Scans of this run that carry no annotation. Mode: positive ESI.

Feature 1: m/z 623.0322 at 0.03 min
99.991	8
125.994	7
269.935	9
289.942	10
291.937	7
331.954	22
351.963	11
352.942	7
353.962	8
393.971	27
413.977	10
415.973	19
416.980	9
455.984	14
457.980	8
475.994	21
477.989	43
478.985	9
540.006	100
541.009	12
558.015	51
623.031	84

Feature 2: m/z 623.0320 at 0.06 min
125.991	8
229.920	7
287.947	8
289.941	9
291.935	13
309.950	6
311.948	7
331.951	12
336.948	12
352.941	6
393.975	12
413.984	15
414.989	8
415.973	15
455.991	12
456.986	7
475.994	26
477.991	60
540.007	100
541.007	14
558.015	30
623.032	99

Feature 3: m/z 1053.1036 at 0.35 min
112.893	5
132.099	7
175.116	5
227.035	7
922.009	100
922.166	11
923.007	19
924.015	9

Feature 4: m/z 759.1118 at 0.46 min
120.082	6
121.064	31
138.090	15
204.069	7
317.993	6
622.028	100
623.035	14
626.390	4

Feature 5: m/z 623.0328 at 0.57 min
185.952	8
245.933	11
269.941	7
270.924	7
309.952	10
329.959	8
331.956	13
333.948	8
352.943	7
391.975	8
393.972	31
395.968	11
413.974	11
415.970	19
455.989	36
457.983	12
475.990	26
477.989	31
540.005	100
541.005	15
558.018	28
623.030	92

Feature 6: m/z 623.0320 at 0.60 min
123.995	6
246.918	5
288.269	5
289.947	6
309.951	5
329.957	6
331.952	10
351.961	8
393.966	12
413.979	5
415.975	13
455.991	14
456.984	5
475.994	9
476.993	5
477.990	30
540.006	64
541.010	6
558.017	27
602.022	5
621.192	5
623.033	100

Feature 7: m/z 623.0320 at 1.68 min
183.004	6
265.944	8
289.944	13
314.943	7
331.041	6
331.958	10
333.951	8
334.930	7
351.964	7
352.945	8
353.949	6
393.971	21
394.967	7
413.981	14
415.972	15
455.987	17
475.994	13
477.988	38
540.005	88
541.006	16
558.016	23
623.034	100

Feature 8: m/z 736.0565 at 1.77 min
115.035	45
116.047	9
249.100	14
351.937	11
355.852	11
469.690	14
497.751	8
501.933	14
517.795	10
524.761	12
534.836	15
550.721	20
559.836	16
622.014	18
624.848	10
639.759	11
644.017	100
644.090	12
645.009	19
645.872	12
646.014	10
734.038	12

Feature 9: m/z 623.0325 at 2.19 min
245.934	8
248.982	8
287.947	8
288.938	8
290.928	12
311.955	10
331.951	10
333.941	9
352.027	8
353.951	9
373.966	9
393.971	21
413.975	24
415.974	10
455.988	25
457.991	14
475.996	19
477.987	45
540.005	100
541.012	12
558.015	26
623.032	87

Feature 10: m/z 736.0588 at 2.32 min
115.033	22
332.113	8
340.864	8
346.069	8
392.887	8
424.897	7
447.076	12
448.086	8
510.776	12
534.234	10
535.899	10
538.041	13
546.308	8
551.701	8
564.784	11
569.804	7
573.802	7
622.021	11
644.010	100
644.075	8
644.171	8
644.996	21

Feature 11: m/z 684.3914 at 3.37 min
116.069	16
140.068	15
213.085	13
215.140	16
230.115	100
231.112	24
243.134	65
244.132	25
286.140	11
288.836	18
328.223	14
329.192	12
356.219	16
356.254	17
357.220	12
357.267	11
376.922	13
396.178	13
427.283	22
429.227	11
455.276	17
465.174	12

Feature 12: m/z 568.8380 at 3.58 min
84.080	10
98.972	10
133.060	29
149.015	13
151.806	10
160.044	13
199.820	12
213.088	18
226.118	15
230.114	100
231.117	15
263.138	10
274.189	14
310.165	10
339.201	17
342.260	10
421.907	10
424.082	11
456.269	10
458.696	10
458.990	11
468.257	10

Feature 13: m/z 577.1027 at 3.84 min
126.056	14
130.085	14
180.982	12
208.104	12
221.090	11
227.107	12
274.966	11
281.002	13
316.195	12
347.065	12
367.065	10
391.092	10
393.011	16
394.090	11
402.735	12
411.019	24
424.168	10
429.031	100
430.030	20
440.493	11
485.057	19
486.053	14

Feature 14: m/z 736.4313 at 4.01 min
97.871	8
115.042	11
118.073	8
213.123	23
265.105	9
312.192	8
359.970	10
407.942	7
410.995	8
440.249	8
508.232	8
518.764	8
519.144	7
521.842	7
527.215	11
570.740	9
571.985	8
623.349	11
644.011	100
645.008	26
645.100	7
734.534	9

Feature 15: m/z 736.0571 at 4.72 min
86.104	12
115.035	17
131.000	10
149.014	14
244.960	13
254.247	12
259.036	11
286.140	10
334.094	12
345.079	13
380.830	10
397.023	13
441.320	11
504.769	14
573.131	10
590.999	9
601.869	10
642.840	9
644.011	100
645.008	20
655.344	9
667.958	11

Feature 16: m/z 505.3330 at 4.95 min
98.986	11
123.080	10
128.981	10
139.009	12
171.004	13
173.051	9
181.076	11
192.118	9
207.969	15
218.838	11
243.925	11
248.125	9
269.953	12
286.974	9
290.870	10
305.197	12
322.339	11
351.113	10
368.281	12
370.034	12
428.848	10
505.337	100

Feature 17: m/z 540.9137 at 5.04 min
121.026	7
153.000	12
182.107	7
200.953	14
202.952	12
209.058	9
210.067	20
211.071	9
274.028	7
352.946	52
353.949	13
354.945	42
355.948	7
379.033	100
380.044	7
381.031	48
382.036	11
383.031	7
444.922	10
459.953	6
538.923	13
540.915	45

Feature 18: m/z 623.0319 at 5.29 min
125.992	10
248.977	9
270.918	8
289.941	9
291.938	10
331.963	9
352.945	19
353.958	10
373.960	10
393.970	19
413.983	13
415.974	11
416.970	8
455.990	24
457.979	9
475.996	27
477.991	77
540.006	100
541.007	16
558.015	38
602.028	9
623.032	91

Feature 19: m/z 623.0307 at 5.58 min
188.010	10
245.937	13
289.947	9
292.923	9
311.947	12
331.958	10
333.950	11
351.968	9
373.962	11
393.970	18
395.967	14
413.980	11
415.976	15
455.986	16
475.994	28
477.990	57
478.993	9
540.006	93
541.006	22
558.016	52
621.418	40
623.030	100

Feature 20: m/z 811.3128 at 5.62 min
131.000	7
153.021	6
158.964	6
165.011	6
197.029	6
226.954	5
228.974	6
301.116	6
384.836	6
385.276	6
387.965	5
409.166	6
425.133	100
425.199	7
426.143	23
427.132	15
468.098	5
535.913	6
586.904	7
590.632	6
681.019	6
723.023	6

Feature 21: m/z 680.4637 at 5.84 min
135.120	21
139.826	19
164.932	21
182.032	24
184.076	19
213.016	18
213.149	26
244.867	23
266.044	22
269.179	28
336.955	19
339.852	19
341.863	20
404.260	20
540.857	20
580.645	23
585.012	21
607.372	22
622.024	36
643.994	18
678.324	19
680.459	100

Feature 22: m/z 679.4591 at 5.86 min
294.970	6
303.168	7
337.280	6
342.837	9
346.180	10
351.214	10
352.888	8
434.050	7
486.041	7
505.247	6
509.712	6
510.875	8
536.460	7
568.973	6
584.008	7
603.943	11
622.020	6
629.139	9
635.151	7
641.424	7
675.412	6
679.460	100

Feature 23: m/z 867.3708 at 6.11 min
173.082	5
181.941	3
225.749	3
279.132	4
295.120	4
296.145	4
343.132	4
435.269	4
437.195	11
437.353	3
438.197	5
452.970	4
453.167	100
453.220	5
453.282	4
454.170	42
455.171	19
455.250	4
541.158	4
549.145	4
581.158	4
805.015	4

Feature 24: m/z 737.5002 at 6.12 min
78.984	8
115.028	9
119.097	11
148.116	11
150.014	10
274.068	7
290.989	7
377.165	7
384.914	8
422.978	11
437.191	29
438.201	18
439.193	9
445.909	7
453.194	8
455.145	8
490.994	9
644.013	16
649.156	9
666.983	8
684.885	9
737.502	100

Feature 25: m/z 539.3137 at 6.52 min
104.105	39
136.936	9
139.077	11
184.072	18
223.051	8
240.097	9
254.995	9
263.235	10
273.199	8
319.189	8
325.136	14
333.106	9
337.274	12
434.245	8
439.220	12
443.938	8
445.396	10
451.487	8
483.248	100
484.255	9
495.146	9
519.438	8

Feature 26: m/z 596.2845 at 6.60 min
81.068	13
95.081	12
98.983	12
104.108	14
105.069	11
111.080	12
120.086	11
121.099	22
135.120	11
149.095	11
153.159	13
155.006	19
173.014	11
198.984	11
251.875	11
261.027	12
339.287	100
340.294	38
349.168	11
452.807	11
483.262	12
564.328	12

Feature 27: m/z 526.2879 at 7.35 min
86.092	17
104.105	13
104.128	17
105.112	14
109.026	14
121.099	16
124.938	14
184.073	100
185.077	23
242.100	14
249.103	14
283.088	15
302.131	13
326.906	13
341.307	44
354.275	14
442.753	14
465.235	17
466.237	29
506.366	22
524.367	21
526.295	14

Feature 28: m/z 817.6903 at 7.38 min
87.042	8
104.103	8
125.011	12
184.073	100
185.079	8
264.268	9
268.098	9
289.141	10
291.165	11
412.395	8
450.276	8
457.127	8
465.067	8
481.246	8
503.234	8
547.354	9
595.100	9
598.300	9
635.603	9
649.029	8
676.620	10
760.972	10

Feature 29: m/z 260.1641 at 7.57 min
72.932	6
92.075	8
98.946	7
105.048	8
106.061	7
118.060	6
125.890	10
130.063	19
146.059	36
147.065	44
148.075	12
149.010	9
167.071	8
169.083	9
175.062	100
176.067	16
177.069	7
186.055	10
188.071	23
189.083	6
200.113	6
260.162	56

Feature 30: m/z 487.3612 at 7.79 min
137.134	16
148.082	9
163.079	11
184.065	12
188.015	10
213.086	10
269.059	10
296.241	7
303.186	9
311.248	11
321.238	7
328.226	9
331.255	12
353.165	7
356.325	9
367.215	7
371.169	12
396.809	10
399.213	7
401.185	9
412.314	7
487.361	100

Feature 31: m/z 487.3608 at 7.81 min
112.115	10
116.921	13
149.136	16
179.142	12
204.933	11
217.124	12
217.203	8
219.093	13
241.189	12
247.168	11
258.259	9
268.133	9
284.294	9
303.955	8
315.192	11
321.234	10
395.168	9
400.154	9
429.124	11
441.240	10
484.365	8
487.363	100

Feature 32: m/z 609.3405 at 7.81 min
112.075	7
130.058	8
155.007	7
184.076	12
192.096	9
228.097	6
238.032	8
239.140	7
264.154	6
265.170	6
283.111	7
302.795	6
303.238	6
328.140	7
343.232	8
351.247	9
441.311	9
449.290	8
467.307	7
467.365	10
481.263	7
609.340	100

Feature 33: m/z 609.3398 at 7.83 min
133.090	11
177.125	18
181.076	10
184.073	11
194.162	11
206.941	8
283.262	13
311.283	8
337.273	11
338.966	9
339.119	8
339.284	8
437.245	12
454.971	10
491.231	8
531.977	9
535.057	12
590.604	11
591.435	8
607.284	8
607.834	8
609.341	100

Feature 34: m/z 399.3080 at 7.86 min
130.998	12
166.026	20
177.978	14
183.963	14
184.222	6
184.994	13
185.129	11
256.875	12
259.744	6
264.297	16
272.927	13
281.209	5
297.292	12
313.933	8
318.312	11
340.358	11
343.213	7
353.348	10
360.200	8
397.298	16
399.306	100

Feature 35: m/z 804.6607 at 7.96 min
71.083	15
78.033	10
175.837	12
184.075	100
186.083	13
261.142	11
308.288	13
326.303	12
335.119	10
385.164	13
416.933	12
426.690	13
479.299	10
507.247	12
572.603	11
615.858	11
620.935	12
626.590	9
661.614	19
663.665	10
673.616	10
804.649	12

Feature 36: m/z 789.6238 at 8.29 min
74.909	5
87.040	6
135.111	7
161.971	5
169.081	5
172.949	5
184.073	100
185.075	12
185.116	5
191.111	5
224.154	6
308.138	5
313.278	7
318.007	7
415.246	5
480.369	6
604.535	6
647.601	8
649.616	5
689.634	9
689.725	5
789.614	8

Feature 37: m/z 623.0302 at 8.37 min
83.085	11
144.080	10
165.916	10
246.921	14
264.261	13
293.203	11
329.957	21
331.947	16
340.369	10
353.263	19
393.970	22
411.974	15
413.974	19
415.966	11
455.991	13
477.991	48
493.997	10
540.009	85
541.015	19
558.016	24
560.067	10
623.033	100

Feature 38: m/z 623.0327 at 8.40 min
168.005	10
184.072	12
247.930	10
248.976	14
252.267	9
264.271	9
269.939	8
282.269	8
289.945	10
331.949	11
351.960	18
353.961	9
393.971	22
395.962	9
455.991	16
475.995	17
477.987	23
540.006	100
541.006	14
558.020	16
619.385	9
623.032	70

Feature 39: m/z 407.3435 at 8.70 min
110.060	8
124.020	8
126.065	13
163.135	8
184.071	43
185.075	8
223.023	8
227.143	8
231.133	9
249.222	7
257.136	9
262.245	8
264.270	13
295.315	7
327.230	6
327.794	8
368.382	9
369.399	8
405.168	8
405.189	9
405.252	8
407.342	100

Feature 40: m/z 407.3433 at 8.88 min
87.101	13
94.024	12
105.967	10
146.813	10
175.028	11
179.174	9
184.073	54
189.132	12
192.852	13
195.005	12
224.163	14
236.742	10
250.173	10
264.269	39
265.273	22
266.175	12
279.189	11
295.127	11
296.057	10
405.237	10
405.349	12
407.343	100

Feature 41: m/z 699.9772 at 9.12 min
117.090	9
140.009	9
175.094	9
184.074	100
201.160	8
215.125	12
215.192	11
242.282	15
244.171	9
257.238	9
260.167	10
265.247	10
273.179	9
338.782	8
561.486	31
562.482	11
563.499	14
605.492	8
606.549	11
645.564	8
684.422	9
685.737	9

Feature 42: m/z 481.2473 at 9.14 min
81.068	7
100.108	10
107.084	10
109.103	8
142.032	10
165.162	8
193.042	8
201.041	7
202.111	9
223.149	8
275.075	9
281.145	8
302.912	7
324.330	9
337.192	7
348.162	9
405.199	7
425.180	15
426.195	7
427.186	8
479.372	7
481.248	100

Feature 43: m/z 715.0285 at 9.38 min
99.078	3
117.089	8
134.970	4
157.100	4
175.133	11
184.074	30
184.100	7
186.125	8
204.155	5
215.139	3
233.172	5
244.161	6
282.281	4
283.296	4
313.294	3
389.251	3
575.501	13
576.504	10
577.519	100
578.529	17
704.214	3
711.550	3

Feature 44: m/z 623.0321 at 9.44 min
253.271	12
264.267	36
265.270	10
289.935	9
290.928	9
292.017	9
331.962	10
351.959	13
353.951	17
393.975	16
413.973	27
455.984	13
457.987	9
468.167	8
477.989	40
540.006	79
541.007	14
542.005	9
558.015	30
602.008	11
621.400	9
623.026	100

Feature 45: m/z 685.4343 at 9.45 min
97.104	12
115.071	11
127.087	9
178.116	11
184.071	9
185.081	12
229.146	15
250.250	10
282.280	11
304.197	9
309.308	13
366.384	14
415.870	12
431.363	13
607.422	9
631.395	9
643.526	10
645.005	9
654.510	11
666.628	10
682.467	9
685.433	100

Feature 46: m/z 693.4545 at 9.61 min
171.098	7
184.072	9
197.076	8
211.094	12
231.160	6
250.111	6
255.230	6
311.295	12
373.253	6
376.359	6
437.210	14
505.352	36
506.356	13
520.504	6
549.472	8
551.505	23
606.203	6
684.609	7
691.345	6
691.443	8
691.512	28
693.456	100

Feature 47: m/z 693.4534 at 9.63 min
95.080	5
101.073	6
149.965	5
189.115	6
211.091	10
239.232	5
284.812	8
309.277	5
322.242	5
325.179	6
340.185	6
418.232	5
437.220	7
438.212	6
442.389	5
505.352	17
506.352	18
551.506	18
552.505	7
555.681	5
691.512	30
693.456	100

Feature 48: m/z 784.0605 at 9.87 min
117.090	25
175.133	58
184.072	100
185.146	17
186.125	13
200.102	14
215.142	28
233.178	32
234.174	19
244.171	20
253.116	14
273.196	17
291.215	18
311.711	16
390.258	15
404.313	22
445.338	15
617.512	22
618.505	13
683.584	18
780.555	20
781.615	13

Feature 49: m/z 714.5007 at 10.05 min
87.042	21
104.095	8
117.091	8
184.071	19
203.128	15
204.134	7
239.237	7
261.165	12
276.081	7
284.704	10
308.292	10
311.248	8
313.269	8
364.202	7
378.134	7
399.407	7
439.309	8
480.324	7
575.503	31
576.500	9
577.520	100
712.495	20

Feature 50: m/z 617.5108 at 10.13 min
120.078	37
149.095	36
185.075	43
199.135	29
209.149	29
213.109	29
247.159	34
290.014	36
291.698	36
349.978	30
351.957	28
393.973	68
416.944	28
451.331	34
455.984	34
475.986	38
477.987	45
499.282	32
540.013	100
558.025	45
600.586	29
617.506	89

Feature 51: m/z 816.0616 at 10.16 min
87.043	24
115.074	15
117.091	46
175.132	44
184.073	100
186.121	25
200.124	28
215.146	31
216.151	16
233.171	28
273.188	28
303.217	14
331.721	14
347.239	17
577.512	22
591.500	16
634.615	39
635.627	18
644.523	15
796.665	18
813.633	20
816.067	19

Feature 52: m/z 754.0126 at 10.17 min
87.042	68
145.086	49
160.112	17
175.134	16
184.072	30
200.120	54
201.122	16
203.128	100
229.143	49
233.177	35
234.171	15
258.161	25
258.710	16
261.170	31
287.184	19
319.211	17
341.196	19
494.346	17
617.512	32
697.476	32
751.510	21
754.017	29

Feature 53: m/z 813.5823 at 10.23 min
87.045	17
175.132	34
184.073	100
185.118	16
200.121	47
217.175	16
233.173	27
245.159	17
262.194	44
272.181	16
273.183	19
287.183	17
291.718	17
299.734	17
359.212	16
407.332	18
616.607	46
634.622	34
634.674	28
756.536	18
796.667	30
810.584	28

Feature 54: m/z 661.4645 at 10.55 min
109.100	10
125.078	10
133.104	10
143.160	13
192.066	10
195.097	12
211.094	10
247.249	12
265.251	10
276.161	17
277.158	12
296.255	10
363.202	10
405.234	15
489.359	27
490.355	18
491.359	10
523.474	12
551.325	14
658.490	11
659.487	18
661.464	100

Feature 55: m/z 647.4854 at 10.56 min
141.089	11
173.150	10
177.115	12
201.115	10
252.267	11
262.251	12
263.267	11
264.268	100
265.273	19
279.222	11
281.192	11
282.282	20
313.275	13
370.084	10
468.778	12
480.156	11
502.258	10
532.244	11
644.531	10
644.605	10
645.367	12
647.485	41

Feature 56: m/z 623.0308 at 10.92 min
102.087	19
248.923	15
254.243	18
302.297	15
312.006	21
313.184	30
314.184	16
413.973	27
415.975	22
437.245	15
455.990	21
476.003	18
477.985	20
540.008	74
541.019	20
542.037	16
553.383	28
558.023	35
559.011	34
620.368	20
621.398	17
623.032	100

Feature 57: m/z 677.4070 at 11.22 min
80.945	11
87.045	15
214.169	11
250.140	14
252.254	10
279.232	12
312.333	11
349.320	10
464.368	11
495.262	13
539.000	11
559.596	14
615.503	11
616.504	12
633.324	11
658.635	12
660.258	11
660.703	14
674.276	12
675.593	10
675.645	11
677.409	100

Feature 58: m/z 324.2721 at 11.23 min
90.980	10
99.013	10
100.021	12
112.025	12
120.043	17
123.971	7
139.056	11
182.102	9
198.253	9
201.194	14
205.047	9
215.128	12
225.072	6
229.104	5
230.064	6
262.245	10
266.204	15
283.329	11
324.274	100

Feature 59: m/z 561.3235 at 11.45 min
151.094	9
179.141	10
196.981	9
197.162	9
299.302	10
310.316	19
319.267	13
335.181	9
362.861	9
393.009	11
455.980	9
461.412	10
473.268	10
503.300	12
515.322	22
516.322	10
542.522	12
555.404	9
559.168	13
559.378	33
559.524	31
561.324	100

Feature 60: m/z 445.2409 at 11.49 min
139.070	8
177.091	12
183.058	10
200.068	11
221.833	10
228.133	9
245.116	7
318.241	8
341.161	8
341.194	16
389.259	13
397.309	11
399.247	26
400.232	10
420.903	7
442.281	10
442.327	8
443.225	10
443.272	7
443.310	6
443.415	7
445.241	100

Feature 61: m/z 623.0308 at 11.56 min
90.974	16
219.058	14
233.186	14
264.259	21
264.310	16
274.934	21
282.287	15
329.954	14
331.952	15
342.153	16
385.300	14
387.230	21
455.989	28
475.993	14
477.987	17
540.007	100
558.023	18
619.369	20
619.581	21
620.374	23
621.407	14
623.030	70

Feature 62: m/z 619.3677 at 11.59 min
119.956	30
168.007	25
258.151	25
262.254	36
264.267	24
270.993	26
285.817	26
291.267	29
292.918	33
340.351	31
393.908	28
395.975	27
415.964	43
416.968	41
475.998	54
511.271	26
540.009	100
557.802	32
558.017	41
579.014	29
594.387	26
619.368	88

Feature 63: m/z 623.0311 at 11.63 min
97.021	23
115.075	23
117.092	24
125.989	22
187.944	23
227.991	21
265.270	35
311.300	23
331.956	21
415.964	22
447.303	24
455.992	40
457.199	28
475.994	33
477.985	43
540.006	94
541.006	31
542.024	21
558.015	24
605.742	25
620.362	51
623.030	100

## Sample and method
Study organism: Homo sapiens
Instrument: maXis
Preparation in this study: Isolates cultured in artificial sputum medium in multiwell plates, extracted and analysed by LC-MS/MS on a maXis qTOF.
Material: culture
Medium: artificial sputum medium
Title: CF Strains ASM Media
Repository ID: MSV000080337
